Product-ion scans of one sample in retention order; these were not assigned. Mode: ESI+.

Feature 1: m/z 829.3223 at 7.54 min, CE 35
strong (>30%): 817.064 827.569 817.191 827.692 129.102 827.443 817.440 827.820 178.291 817.315
medium (5-30%): 120.080 817.566 824.323 824.442 816.937 187.107 827.318 213.086 816.816 814.938 815.063 314.134 816.689 822.070 240.134

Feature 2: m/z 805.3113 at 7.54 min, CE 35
strong (>30%): 805.313
medium (5-30%): 187.108 129.102 802.936 178.283
weak (<5%): 178.293 802.683 215.103 120.081 803.060 803.180 778.051 778.425 778.179 803.308 777.926 791.935

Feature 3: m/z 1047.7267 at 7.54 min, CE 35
strong (>30%): 274.092 204.087 292.103
medium (5-30%): 186.076 126.055 217.082 161.092 138.055 1047.728 144.066 997.489 997.377 189.087 275.096

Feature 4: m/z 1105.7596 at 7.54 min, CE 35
strong (>30%): 1105.757
medium (5-30%): 1102.756 129.102
weak (<5%): 1088.748 1103.256 149.618 1103.420 1088.418 149.607 1088.585 1098.924 1098.757 122.898 122.879 1088.244 122.916 213.086 1103.081 149.627 122.861 149.598 1102.922 1069.079 1098.589 1098.425 1088.082 1088.917 314.134 1098.257 1089.253 1068.912 1096.430 1069.242 1069.576 138.054 1096.246

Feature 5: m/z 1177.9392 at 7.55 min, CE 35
strong (>30%): 274.092 204.086 292.103 1121.921 1121.794 1097.593 186.076
medium (5-30%): 1142.176 1121.668 1122.171 1141.924 1142.302 1122.046 1142.051 126.055 138.055 1142.427 217.082 1098.594 144.065

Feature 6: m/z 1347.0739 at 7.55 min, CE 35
strong (>30%): 1347.072 274.092 1305.344 1305.201 1097.593 1305.056 1305.487 204.086
medium (5-30%): 186.076 1282.338 292.103 1282.194 1282.051 1305.632 126.055 1281.906 1098.595 1304.911 1281.761 1282.480 138.055 1305.776 144.065 217.082

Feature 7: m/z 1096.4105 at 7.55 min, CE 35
strong (>30%): 1096.408
medium (5-30%): 1085.278 1085.531 217.081 1085.150 161.092 1085.404 1076.399 178.291 1085.781 189.087
weak (<5%): 1076.649 838.439 1085.656 1085.028 937.508 288.119 1094.402 1076.145 1089.025 1094.534 1090.654 121.822 1076.522 121.850 129.102 810.446 938.510 121.808

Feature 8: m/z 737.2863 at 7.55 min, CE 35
strong (>30%): 737.286 726.392 735.729 726.503 735.621 129.102 732.728
medium (5-30%): 726.613 726.279 726.170 735.506 726.727 149.614 120.080 735.394 730.951 187.107 732.836 726.838 729.394 149.604 149.624 726.057 731.169 734.391 733.395

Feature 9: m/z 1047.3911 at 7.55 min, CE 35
strong (>30%): 274.092 204.086 292.103
medium (5-30%): 997.263 186.076 217.082 126.055 161.092 138.055 997.375 144.065 1015.494 189.086 275.095

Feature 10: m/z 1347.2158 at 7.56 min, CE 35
strong (>30%): 274.092 186.076 204.087 1347.219 1305.202 1097.594 1282.337 1305.344 1305.054 292.103
medium (5-30%): 1305.633 1282.193 1281.905 1282.052 1305.486 1098.595 138.055 178.289 126.055 144.065 217.082 1305.775 1282.624 1304.909 275.095 167.034 1305.920 366.140 1099.597

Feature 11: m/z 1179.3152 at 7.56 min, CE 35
strong (>30%): 274.092 178.288 204.086 1122.045
medium (5-30%): 292.103 186.076 1097.594 126.055 1122.295 217.081 144.065 138.055 1142.429 1122.174 275.095 1098.597 1179.321 1142.175 167.033

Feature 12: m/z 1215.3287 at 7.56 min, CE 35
strong (>30%): 274.092 292.103
medium (5-30%): 1178.566 204.087 1215.329 1178.815 1178.438 186.076 1097.594 1178.690 126.055 1178.941 217.082 275.095 167.034 1098.597 1178.312 1179.068 197.044 121.028 1158.309

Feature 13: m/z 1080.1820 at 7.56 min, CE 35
strong (>30%): 274.091 292.102
medium (5-30%): 204.086 186.076 1080.179 126.055 217.081 1047.611 275.095 167.033 178.286

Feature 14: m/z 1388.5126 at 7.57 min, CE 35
strong (>30%): 1388.516 274.092 1346.930 1346.785 1346.642 1347.075 1346.497 1097.594 204.087 292.103
medium (5-30%): 186.076 1347.219 1347.362 126.055 1346.351 1098.596 217.082 167.034 138.055 1305.346 121.028 144.065 1323.779 197.044 275.095 1323.494 1323.926 1323.346 1305.201

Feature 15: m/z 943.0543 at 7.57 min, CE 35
strong (>30%): 274.091 178.287 204.086 292.102 161.092 186.076
medium (5-30%): 126.055 217.081 144.065 189.086 275.095

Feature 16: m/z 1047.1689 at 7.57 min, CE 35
strong (>30%): 274.092 204.086 292.102 186.076
medium (5-30%): 178.293 178.283 126.054 144.065 217.082 138.055 275.095 997.595 161.092 1015.380 997.932 189.087 997.490 1015.490

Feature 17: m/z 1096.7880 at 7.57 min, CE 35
strong (>30%): 1096.786
medium (5-30%): 149.616 1085.528 149.606 161.091 217.081 1085.658 1085.157 1085.398 149.626 1094.147 1094.526 189.087 1085.898 838.438 149.596 1094.783 1085.281 288.119 1076.776 810.449 120.080 1076.648 121.836 1077.021 178.287 549.298 766.175

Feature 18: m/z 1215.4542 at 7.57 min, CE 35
strong (>30%): 274.092 292.103
medium (5-30%): 1178.698 1178.569 204.086 1215.460 186.076 1097.601 1178.821 126.054 1178.441 1098.602 167.033 1178.945 275.095 1158.312 217.081 197.044 1178.317 1179.325 121.028

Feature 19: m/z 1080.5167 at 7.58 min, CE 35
strong (>30%): 274.092 292.103
medium (5-30%): 178.289 204.086 186.076 126.055 275.095 217.082 1080.516 167.033 197.044 138.055 1047.727 161.092 189.087

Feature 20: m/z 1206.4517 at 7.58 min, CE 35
strong (>30%): 274.092 292.103
medium (5-30%): 178.286 1206.447 204.086 1169.686 1026.558 1169.936 1169.809 186.076 126.055 1169.559 1170.064 1169.433 1027.560 217.082 275.095

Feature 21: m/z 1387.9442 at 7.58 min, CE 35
strong (>30%): 274.092 1346.789 1346.643 1346.500 1346.934 1387.935 1347.081 1346.352 1097.595 204.086 292.103
medium (5-30%): 186.076 178.289 126.055 1323.494 1098.599 1305.204 1305.057 144.065 217.081 167.033 138.055 1323.347 1323.782 1323.639 1281.766 1281.910 121.028 1282.056 197.044 275.095 1386.369

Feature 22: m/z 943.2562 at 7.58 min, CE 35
strong (>30%): 274.092 149.617 204.086 149.607 292.102 149.627 161.092 149.597
medium (5-30%): 217.082 916.612 898.040

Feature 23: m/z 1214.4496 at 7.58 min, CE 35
strong (>30%): 274.092 1178.439 1178.567 292.103 1178.312
medium (5-30%): 178.290 204.086 1097.595 186.076 1214.446 1158.181 1178.694 126.055 1158.054 1121.543 1142.052 217.081 275.095 197.044 1121.672 1121.797

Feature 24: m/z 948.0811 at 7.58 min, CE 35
strong (>30%): 948.080
medium (5-30%): 129.102 945.793 933.645 945.650 933.787
weak (<5%): 941.789 945.507 945.361 933.354 213.086 933.499 933.932 934.073 314.135 946.214 916.784 941.940 933.208 941.363 939.646 945.928 946.077 178.289 120.080 946.364

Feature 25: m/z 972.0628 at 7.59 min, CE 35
strong (>30%): 274.092 292.103
medium (5-30%): 204.086 126.054 186.076 161.092 275.095 959.192 217.082 138.055 967.377

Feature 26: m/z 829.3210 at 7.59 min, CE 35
strong (>30%): 829.319 827.568 817.064 129.102 817.189
medium (5-30%): 827.693 827.442 817.441 816.816 816.943 817.313 178.283 213.086 187.107 120.080 178.294 824.195 824.317 816.695 827.813 827.320 817.565 816.565 827.191 822.435 171.112 314.134

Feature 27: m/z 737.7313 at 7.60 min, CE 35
strong (>30%): 737.730
medium (5-30%): 726.503
weak (<5%): 726.280 735.841 726.392 735.507 735.953 726.617 735.619 735.729 129.102 178.291 726.169 726.839 736.064 120.080 736.176 187.107 726.059 729.392 213.086 734.392 732.952 726.727 724.388 735.396

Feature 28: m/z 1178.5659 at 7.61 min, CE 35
strong (>30%): 274.092 204.086 1178.563 1121.922 292.103 1122.173 178.292 1121.796
medium (5-30%): 186.076 1142.055 1142.179 1142.308 1122.048 126.055 1097.597 1121.547 1141.925 138.054 144.065 217.081 1142.431 1098.596

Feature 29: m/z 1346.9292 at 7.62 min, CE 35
strong (>30%): 1346.931 274.092 1097.595 1305.203 204.086 1281.909 186.076 1305.347 1305.057 1282.052
medium (5-30%): 1282.198 292.103 1305.635 138.055 126.055 1304.912 1098.596 1305.489 144.065 1281.622 217.082 1305.921 1282.341 167.034 1313.263 1304.772

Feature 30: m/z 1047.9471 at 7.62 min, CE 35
strong (>30%): 274.091 204.086 292.102 186.076
medium (5-30%): 138.054 126.055 217.081 144.065 161.092 997.486 366.139 997.372 275.095

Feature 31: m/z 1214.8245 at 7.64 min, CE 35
strong (>30%): 274.092 1214.827 1178.693 1178.565 292.103
medium (5-30%): 204.086 1097.596 1178.438 1178.942 186.076 1178.816 126.055 138.055 1158.562 275.095 167.033 1098.600 1157.931 1158.310 1212.202 217.082 1178.311 1158.063 1121.795 1158.434

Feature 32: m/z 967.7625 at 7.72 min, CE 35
strong (>30%): 416.213 965.754 967.756 185.164 120.080 248.123 965.626 965.380 136.075 965.506 147.076
medium (5-30%): 178.288 965.873 213.159 966.163 965.229

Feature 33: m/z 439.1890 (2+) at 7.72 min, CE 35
strong (>30%): 351.172 342.167 308.136 351.673 127.035
medium (5-30%): 342.668 308.637 439.188 188.592 273.619 546.230 175.584 392.208 194.592
weak (<5%): 85.028 344.145 614.292 314.136 274.121 460.270 113.023 406.223 338.160 402.192 189.094 370.160 547.233 141.015 203.093

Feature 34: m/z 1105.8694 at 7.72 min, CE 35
strong (>30%): 1105.868 416.213 149.616
medium (5-30%): 149.606 149.626 138.054 1103.576 120.080 1103.720 149.596 136.075 1104.367 129.102 274.092 204.086 185.164 147.076 1088.377

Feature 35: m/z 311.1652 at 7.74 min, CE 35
strong (>30%): 311.165
medium (5-30%): 123.041 84.959 123.080 231.228 73.028 97.064 263.010

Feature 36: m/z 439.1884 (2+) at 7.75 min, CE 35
strong (>30%): 351.673 342.668 308.637 352.175
medium (5-30%): 127.035 351.172 343.169 308.135 342.167 309.138 547.234 352.677 274.121 128.038 178.289
weak (<5%): 314.637 175.584 176.085 189.093 85.028 188.592 392.208 273.619 274.621 546.230 407.226 344.145 461.273 203.092 113.023 321.644 194.591 615.297 195.093 338.161 343.671

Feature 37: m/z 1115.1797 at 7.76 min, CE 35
strong (>30%): 1115.181 462.220
medium (5-30%): 148.060 874.488 761.404 129.102 230.114 575.304 1096.802 120.081 1096.926 358.172 1096.675 1097.051 875.490 1113.058 334.125

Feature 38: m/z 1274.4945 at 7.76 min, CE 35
strong (>30%): 1274.493
medium (5-30%): 230.114 129.102 358.172 462.220
weak (<5%): 761.404 141.609 226.119 141.593 1272.204 141.624 575.304 874.486 1272.058 141.640 354.177 136.076 469.204 1272.490 141.577 1272.349 1268.060 1253.629 119.081 120.081 195.076 1253.343 762.406 729.288 1271.773 159.091 141.656 598.247 1271.631 1268.203 242.186

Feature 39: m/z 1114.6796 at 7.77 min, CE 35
strong (>30%): 462.219 761.402 874.485 178.290 1097.047 148.060 1096.922 1097.176 575.302 1096.797 129.102 1113.051 230.113

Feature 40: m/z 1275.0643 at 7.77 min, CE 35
strong (>30%): 1275.067
medium (5-30%): 230.114 129.102 178.286 462.220 358.172 141.609 761.405 141.624 575.304 226.119 1272.347 874.486 141.640 1272.206 1253.488 1272.490 1253.632 354.177 1268.206 729.289 1271.921 469.204 119.081 141.656 762.407 1253.776 1270.776 136.075
weak (<5%): 141.593 1272.641 1268.489 1272.059

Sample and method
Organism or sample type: Homo sapiens
Mass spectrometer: Thermo Orbitrap Fusion Lumos Tribrid
Time: day 28 after CAR T infusion
Clinical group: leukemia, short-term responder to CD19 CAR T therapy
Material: bone marrow serum
Method: reversed-phase positive
Treatment: CD19 CAR T cell therapy
This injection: outcome: Short term responders
Study: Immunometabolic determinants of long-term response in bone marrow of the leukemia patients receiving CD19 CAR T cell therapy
